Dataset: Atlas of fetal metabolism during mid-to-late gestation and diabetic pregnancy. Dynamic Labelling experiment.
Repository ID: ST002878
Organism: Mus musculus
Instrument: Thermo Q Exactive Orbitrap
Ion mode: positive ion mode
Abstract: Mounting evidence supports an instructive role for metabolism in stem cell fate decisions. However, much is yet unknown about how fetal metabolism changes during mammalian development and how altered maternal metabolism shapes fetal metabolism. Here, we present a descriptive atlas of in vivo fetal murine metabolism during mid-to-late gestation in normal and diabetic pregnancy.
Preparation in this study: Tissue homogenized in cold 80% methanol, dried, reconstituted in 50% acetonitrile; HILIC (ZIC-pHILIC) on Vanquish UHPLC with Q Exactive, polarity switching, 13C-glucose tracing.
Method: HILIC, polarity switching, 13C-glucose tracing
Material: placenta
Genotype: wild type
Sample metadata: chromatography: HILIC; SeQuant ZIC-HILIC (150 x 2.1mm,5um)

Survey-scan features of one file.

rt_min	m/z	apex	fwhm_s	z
18.90	234.0888	4.3e3	167	-
18.90	290.9173	3.5e3	41	-
18.90	594.8057	3.3e3	43	-
18.90	313.9825	3.1e3	38	-
18.90	522.8219	3.1e3	67	-
18.90	188.1843	3.0e3	24	-
18.90	550.8099	2.8e3	30	-
18.90	353.9332	2.8e3	27	-
18.95	202.0681	1.4e4	336	-
18.95	139.0292	3.2e3	17	-
18.95	215.0159	3.1e3	77	-
18.95	484.8381	2.7e3	40	-
18.95	113.0904	2.5e3	21	-
18.95	316.9119	2.3e3	17	-
19.01	153.0657	3.3e3	85	-
19.01	101.0793	3.2e3	82	-
19.01	99.0443	3.1e3	23	-
19.01	291.1695	2.9e3	24	-
19.06	144.9272	6.9e4	57	-
19.06	232.1649	1.8e4	67	-
19.06	126.0544	4.3e3	43	-
19.06	152.0704	3.3e3	81	-
19.12	206.9430	3.7e3	23	-
19.18	184.8886	3.4e3	20	-
19.23	440.8372	3.9e3	60	-
19.23	262.1430	3.0e3	13	-
19.23	488.8088	3.0e3	23	-
19.23	279.1005	2.6e3	23	-
19.29	119.0396	4.6e4	153	-
19.29	218.9483	4.0e4	383	-
19.29	360.8632	1.4e4	340	-
19.29	160.9667	2.6e3	50	-
19.29	155.1177	2.6e3	20	-
19.34	256.0583	5.3e3	261	-
19.34	440.8739	3.5e3	112	-
19.34	149.1323	2.4e3	27	-
19.39	439.8397	5.6e3	309	-
19.39	322.9046	3.4e3	43	-
19.39	136.1119	2.9e3	67	-
19.45	195.1378	3.5e3	80	-
19.51	308.2169	1.1e4	70	-
19.51	218.9361	5.2e3	334	-
19.51	199.0960	2.9e3	63	-
19.56	244.9448	5.0e3	356	-
19.56	126.0538	4.2e3	60	-
19.56	460.8637	2.7e3	20	-
19.56	322.9214	2.5e3	33	-
19.62	203.0524	5.8e3	335	-
19.62	148.0966	5.7e3	439	-
19.62	212.0739	4.5e3	40	-
19.62	314.2373	3.8e3	50	-
19.62	137.0708	3.2e3	40	-
19.62	165.0908	2.6e3	30	-
19.67	168.1381	3.7e3	215	-
19.67	181.9385	3.4e3	110	-
19.67	156.0420	2.7e3	23	-
19.73	85.0652	3.0e3	91	-
19.73	478.8326	2.9e3	46	-
19.73	100.9793	2.7e3	60	-
19.73	234.9227	2.7e3	20	-
19.79	468.8531	3.3e3	37	-
19.79	663.9658	2.9e3	33	-
19.84	394.8758	3.7e3	87	-
19.84	231.1336	3.5e3	248	-
19.84	101.0793	2.7e3	27	-
19.90	120.0236	8.7e4	162	-
19.90	112.0757	5.2e3	27	-
19.90	156.1098	3.8e3	50	-
19.90	275.9228	3.5e3	30	-
20.01	88.0761	8.4e4	23	-
20.01	83.0860	3.1e3	43	-
20.01	274.9312	2.8e3	27	-
20.01	392.2862	2.3e3	23	-
20.06	440.8740	3.5e3	53	-
20.06	206.0667	3.1e3	178	-
20.12	278.9149	6.8e3	383	-
20.12	132.1018	4.1e3	275	-
20.12	188.1282	3.5e3	50	-
20.12	317.9333	3.5e3	43	-
20.17	438.8400	2.2e4	376	-
20.17	376.8993	8.7e3	331	-
20.17	298.9222	5.8e3	333	-
20.17	344.8875	4.3e3	143	-
20.17	234.0644	3.9e3	23	-
20.17	300.9092	3.3e3	110	-
20.17	410.0170	2.7e3	30	-
20.23	296.9253	7.2e4	373	-
20.23	213.0940	2.5e4	60	-
20.23	110.0715	3.8e3	189	-
20.23	534.8401	3.5e3	63	-
20.23	774.7747	3.3e3	40	-
20.23	200.9383	2.9e3	33	-
20.28	140.9713	3.7e4	390	-
20.28	378.8737	1.8e4	350	-
20.28	375.9029	1.3e4	342	-
20.28	314.1784	3.2e3	70	-
20.28	240.1702	3.1e3	33	-
20.28	317.9416	2.3e3	20	-
20.34	212.0772	8.8e3	67	-
20.34	690.7948	8.7e3	270	-
20.34	297.9250	8.6e3	342	-
20.34	227.1022	4.1e3	268	-
20.34	186.1488	3.8e3	57	-
20.34	294.0557	3.0e3	33	-
20.39	136.0214	4.8e4	403	-
20.39	212.1149	5.4e3	184	-
20.39	126.0549	4.3e3	50	-
20.39	376.9372	3.1e3	20	-
20.45	225.1229	3.9e3	265	-
20.51	120.0236	8.9e4	33	-
20.51	374.9024	8.8e4	355	-
20.51	200.1279	3.3e3	172	-
20.56	173.0919	4.2e3	312	-
20.56	206.0891	3.7e3	208	-
20.56	137.0707	3.0e3	34	-
20.56	240.9180	3.0e3	40	-
20.62	494.8479	1.3e4	266	-
20.62	400.8818	1.1e4	351	-
20.62	418.8919	4.5e3	287	-
20.62	153.1020	3.7e3	140	-
20.62	160.9666	3.3e3	93	-
20.62	357.9257	2.8e3	53	-
20.67	88.0761	8.0e4	43	-
20.67	445.1636	2.6e4	173	1
20.67	152.0704	2.9e3	60	-
20.67	209.0597	2.9e3	63	-
20.73	156.1099	3.4e3	23	-
20.73	87.0445	2.8e3	47	-
20.79	158.0963	3.2e3	30	-
20.79	138.0912	2.7e3	84	-
20.84	213.0940	2.5e4	23	-
20.84	212.0810	1.8e4	174	-
20.84	216.0657	8.8e3	256	-
20.84	271.1427	6.4e3	136	-
20.84	112.0757	5.7e3	47	-
20.84	222.9456	4.5e3	256	-
20.84	185.1171	4.4e3	287	-
20.84	298.9590	3.6e3	189	-
20.84	206.0246	2.8e3	26	-
20.90	274.9434	9.2e4	318	-
20.90	104.0709	8.5e4	216	-
20.90	452.8794	2.3e4	331	-
20.90	390.8762	1.3e4	287	-
20.90	300.9217	1.2e4	266	-
20.90	280.9828	7.5e3	274	-
20.90	215.1021	6.0e3	236	-
20.90	656.2501	5.1e3	113	-
20.90	234.1331	4.7e3	428	-
20.90	143.0701	3.7e3	193	-
20.90	493.8639	3.6e3	27	-
20.90	200.1279	3.4e3	43	-
20.90	146.1174	3.3e3	33	-
20.90	238.9344	3.2e3	26	-
20.90	199.0960	3.1e3	23	-
20.95	212.0781	9.7e3	23	-
20.95	367.9104	4.1e3	43	-
20.95	216.0947	3.2e3	50	-
20.95	102.1280	3.0e3	20	-
20.95	101.0793	2.8e3	23	-
21.01	221.0167	8.2e3	277	-
21.01	112.0754	6.1e3	36	-
21.01	391.9593	3.8e3	36	-
21.01	259.9639	3.3e3	130	-
21.01	182.0844	3.0e3	20	-
21.01	186.1488	2.8e3	26	-
21.01	517.8633	2.5e3	47	-
21.06	334.9098	1.1e4	290	-
21.06	423.1815	8.5e3	133	-
21.06	379.8991	4.4e3	270	-
21.06	159.0762	3.9e3	371	-
21.06	98.0967	3.7e3	36	-
21.06	275.9227	3.6e3	63	-
21.06	156.0419	3.5e3	57	-
21.06	434.8689	3.3e3	80	-
21.06	440.8740	2.9e3	23	-
21.12	120.0236	9.6e4	46	-
21.12	209.0684	1.8e4	226	-
21.12	212.1113	9.3e3	93	-
21.12	496.8687	4.8e3	335	-
21.12	468.8530	3.9e3	46	-
21.12	373.9443	3.8e3	149	-
21.12	594.8059	3.4e3	30	-
21.12	472.8660	3.4e3	40	-
21.12	294.0555	3.2e3	40	-
21.17	416.8708	9.5e3	266	-
21.17	212.0613	5.2e3	143	-
21.17	315.9281	4.7e3	199	-
21.17	199.0000	3.5e3	33	-
21.23	212.0841	4.9e4	303	-
21.23	275.9429	9.8e3	280	-
21.23	476.8365	4.5e3	209	-
21.23	222.9628	3.5e3	139	-
21.23	274.9311	3.4e3	46	-
21.23	99.0807	3.2e3	160	-
21.28	88.0761	8.4e4	126	-
21.28	144.0427	7.1e3	325	-
21.28	154.1224	3.3e3	50	-
21.28	136.1119	2.5e3	17	-
21.28	149.0262	2.5e3	30	-
21.34	194.0979	6.9e3	263	-
